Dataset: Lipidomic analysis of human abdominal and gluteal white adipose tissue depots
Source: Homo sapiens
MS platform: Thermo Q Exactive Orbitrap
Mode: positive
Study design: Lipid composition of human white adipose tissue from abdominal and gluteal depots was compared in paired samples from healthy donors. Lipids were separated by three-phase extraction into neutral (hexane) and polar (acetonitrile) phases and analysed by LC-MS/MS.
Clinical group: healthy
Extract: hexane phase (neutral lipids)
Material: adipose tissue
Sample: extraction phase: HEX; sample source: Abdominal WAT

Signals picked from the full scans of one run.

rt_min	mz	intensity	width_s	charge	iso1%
0.85	261.2223	2.6e5	11	-	-
0.85	300.2783	2.5e5	13	-	-
0.85	260.1862	2.2e5	11	-	-
0.85	272.1861	6.6e4	19	-	-
0.90	268.2123	1.1e6	13	-	-
0.90	252.2174	7.7e5	8	-	-
0.90	299.1107	5.7e5	11	-	-
0.90	255.1576	5.6e5	11	-	-
0.90	309.2276	4.1e5	11	-	-
0.90	277.1287	2.3e5	13	-	-
0.90	269.1376	2.0e5	13	-	-
0.90	293.1965	2.0e5	13	-	-
0.94	267.1597	1.0e5	32	-	-
0.94	283.1542	6.1e4	40	-	-
0.99	262.1290	1.1e6	11	-	-
0.99	262.2382	7.6e5	13	-	-
0.99	451.2312	2.5e5	24	-	-
0.99	299.1846	2.3e5	24	-	-
0.99	251.1645	9.8e4	29	-	-
0.99	505.8559	9.6e4	160	-	-
0.99	527.3678	8.2e4	200	-	-
0.99	297.2065	7.3e4	56	-	-
0.99	358.2593	6.3e4	67	-	-
0.99	309.1689	6.1e4	16	-	-
0.99	274.1653	6.1e4	19	-	-
0.99	313.2012	5.9e4	53	-	-
1.03	728.5168	1.7e6	13	1	40
1.03	300.2902	1.6e6	13	1	21
1.03	304.3004	1.1e6	11	1	16
1.03	772.5431	1.0e6	13	1	46
1.03	376.3064	8.0e5	11	1	18
1.03	290.2694	7.2e5	11	-	-
1.03	357.1475	7.1e5	11	-	-
1.03	414.2857	6.2e5	8	-	-
1.03	371.1632	5.5e5	11	-	-
1.03	341.1964	4.6e5	11	-	-
1.03	326.1967	4.3e5	11	-	-
1.03	343.2959	4.3e5	8	-	-
1.03	460.2708	4.2e5	16	-	-
1.03	415.2123	3.7e5	8	-	-
1.03	311.1857	3.5e5	11	-	-
1.03	354.2283	3.4e5	11	-	-
1.03	395.3649	3.0e5	19	-	-
1.03	356.2436	2.8e5	11	-	-
1.03	432.2388	2.5e5	8	-	-
1.03	860.5955	2.5e5	16	-	-
1.03	474.3073	2.5e5	13	-	-
1.03	460.2940	2.3e5	11	-	-
1.03	265.1804	2.2e5	40	-	-
1.03	267.1232	2.2e5	11	-	-
1.03	682.3643	2.2e5	11	-	-
1.03	288.2538	2.2e5	16	-	-
1.03	271.1889	2.2e5	13	-	-
1.03	295.1909	2.1e5	13	-	-
1.03	319.2848	2.0e5	8	-	-
1.03	328.2129	1.8e5	21	-	-
1.03	285.1337	1.7e5	11	-	-
1.03	404.3378	1.7e5	13	-	-
1.03	294.2644	1.7e5	8	-	-
1.03	504.3207	1.7e5	8	-	-
1.03	255.1960	1.7e5	13	-	-
1.03	548.3471	1.6e5	11	-	-
1.03	336.3113	1.6e5	13	-	-
1.03	491.1131	1.5e5	11	-	-
1.03	592.3733	1.4e5	8	-	-
1.03	416.2673	1.3e5	19	-	-
1.03	332.2800	1.3e5	11	-	-
1.03	316.2852	1.2e5	13	-	-
1.03	253.1438	1.2e5	24	-	-
1.03	395.7902	1.2e5	13	-	-
1.03	302.2331	1.1e5	27	-	-
1.03	358.2956	1.1e5	11	-	-
1.03	362.2905	1.1e5	80	-	-
1.03	297.1699	1.1e5	27	-	-
1.03	340.2124	1.1e5	16	-	-
1.03	448.2918	1.1e5	11	-	-
1.03	376.2704	1.1e5	21	-	-
1.03	386.2544	1.0e5	27	-	-
1.03	370.2229	9.5e4	16	-	-
1.03	270.3161	9.3e4	11	-	-
1.03	340.3580	9.1e4	24	-	-
1.03	323.1851	8.8e4	40	-	-
1.03	372.2387	8.7e4	21	-	-
1.03	388.2698	7.4e4	11	-	-
1.03	513.4197	7.3e4	13	-	-
1.03	340.2847	6.9e4	83	-	-
1.03	360.2384	6.9e4	43	-	-
1.03	270.2796	6.4e4	77	-	-
1.03	346.2229	6.3e4	11	-	-
1.03	284.2225	6.1e4	35	-	-
1.03	316.2488	5.9e4	29	-	-
1.03	646.4536	5.6e4	24	-	-
1.07	284.3317	1.1e6	19	1	20
1.07	330.3371	3.9e5	13	1	23
1.07	375.3224	3.7e5	13	-	-
1.07	392.2652	2.7e5	13	-	-
1.07	385.1787	1.9e5	16	-	-
1.07	298.3473	1.5e5	48	-	-
1.07	318.1917	1.1e5	13	-	-
1.07	469.3939	8.2e4	13	-	-
1.07	294.2150	5.5e4	21	-	-
1.07	342.2641	4.7e4	96	-	-
1.16	298.2020	7.0e5	11	-	-
1.16	310.2019	4.6e5	11	-	-
1.16	293.1751	1.9e5	16	-	-
1.16	338.2329	1.8e5	11	-	-
1.16	269.1752	1.2e5	43	-	-
1.16	274.2018	8.7e4	21	-	-
1.16	302.1967	7.3e4	32	-	-
1.21	342.2280	3.0e5	11	-	-
1.21	314.2329	7.5e4	29	-	-
1.21	254.1392	4.1e4	27	-	-
1.21	270.8620	3.9e4	13	-	-
1.21	326.8235	3.7e4	19	-	-
1.25	640.5163	4.5e4	16	-	-
1.30	283.1909	4.8e5	16	1	14
1.30	300.2174	2.3e5	13	-	-
1.30	325.2014	1.7e5	43	-	-
1.30	284.8501	9.3e4	96	-	-
1.30	624.4425	4.9e4	21	-	-
1.30	503.4149	3.9e4	16	-	-
1.30	542.4080	3.7e4	13	-	-
1.34	323.2222	3.7e5	11	-	-
1.34	356.2437	3.5e5	13	-	-
1.34	299.1759	1.0e5	11	-	-
1.39	325.1625	1.6e6	8	-	-
1.39	348.2385	1.1e6	8	-	-
1.39	309.2065	3.6e5	70	1	18
1.39	384.2750	1.1e5	24	-	-
1.39	316.1546	1.1e5	11	-	-
1.39	334.2229	1.0e5	13	-	-
1.39	652.4132	5.4e4	56	-	-
1.39	792.7088	4.9e4	43	-	-
1.39	766.6930	3.7e4	56	-	-
1.43	286.9491	6.3e4	125	-	-
1.43	362.2542	5.4e4	62	-	-
1.43	340.8640	5.3e4	88	-	-
1.43	336.8522	4.9e4	53	-	-
1.43	873.7752	4.4e4	75	-	-
1.43	836.7350	3.9e4	37	-	-
1.43	294.8675	3.9e4	48	-	-
1.43	515.4146	3.8e4	37	-	-
1.48	281.1753	4.8e5	11	-	-
1.48	337.2376	4.1e5	11	-	-
1.48	336.2538	3.9e5	11	-	-
1.48	816.5697	2.8e5	610	-	-
1.48	282.9055	8.0e4	107	-	-
1.48	361.1995	6.7e4	13	-	-
1.48	918.8126	6.7e4	133	-	-
1.48	408.8517	6.3e4	99	-	-
1.48	711.5973	5.9e4	78	-	-
1.48	319.2255	5.9e4	43	-	-
1.48	353.8424	5.8e4	24	-	-
1.48	862.7863	5.5e4	80	-	-
1.48	779.6596	5.2e4	69	-	-
1.48	262.9263	4.9e4	37	-	-
1.48	470.8533	4.7e4	40	-	-
1.48	722.5943	4.7e4	72	-	-
1.48	297.8981	4.6e4	24	-	-
1.48	314.2776	4.6e4	53	-	-
1.48	549.3813	4.2e4	24	-	-
1.48	351.2532	4.1e4	64	-	-
1.48	290.8670	4.0e4	21	-	-
1.48	528.3915	3.9e4	37	-	-
1.52	339.2170	3.9e5	11	-	-
1.52	337.2013	3.2e5	11	-	-
1.52	284.9083	7.9e4	96	-	-
1.52	280.8907	7.5e4	227	-	-
1.52	319.8801	5.4e4	88	-	-
1.52	490.4125	4.9e4	40	-	-
1.52	836.7708	4.9e4	67	-	-
1.52	656.5822	4.8e4	91	-	-
1.52	754.6195	4.8e4	19	-	-
1.52	388.3062	4.7e4	61	-	-
1.52	404.8397	4.6e4	24	-	-
1.52	343.2484	4.6e4	59	-	-
1.52	476.3960	4.1e4	59	-	-
1.52	369.8276	3.9e4	32	-	-
1.56	293.1753	1.1e6	11	1	18
1.56	312.2538	6.7e5	13	1	21
1.56	338.2329	3.7e5	11	-	-
1.61	313.1438	1.8e6	11	1	20
1.61	335.1257	1.7e6	8	1	20
1.61	351.0998	9.0e5	8	-	-
1.61	278.8938	2.3e5	403	-	-
1.61	329.2327	1.1e5	19	-	-
1.61	262.8884	1.1e5	285	-	-
1.61	345.2641	4.9e4	136	-	-
1.61	517.3940	3.7e4	24	-	-
1.61	331.2680	3.3e4	22	-	-
1.65	358.2017	1.7e6	8	1	23
1.65	346.2590	6.8e4	22	-	-
1.65	385.8127	5.5e4	72	-	-
1.65	255.9447	4.7e4	40	-	-
1.70	269.2480	3.0e5	11	-	-
1.79	267.1725	9.7e5	11	-	-
1.79	527.8691	5.6e4	24	-	-
1.79	367.2483	5.0e4	11	-	-
1.79	519.4094	4.3e4	13	-	-
1.79	323.9322	4.2e4	48	-	-
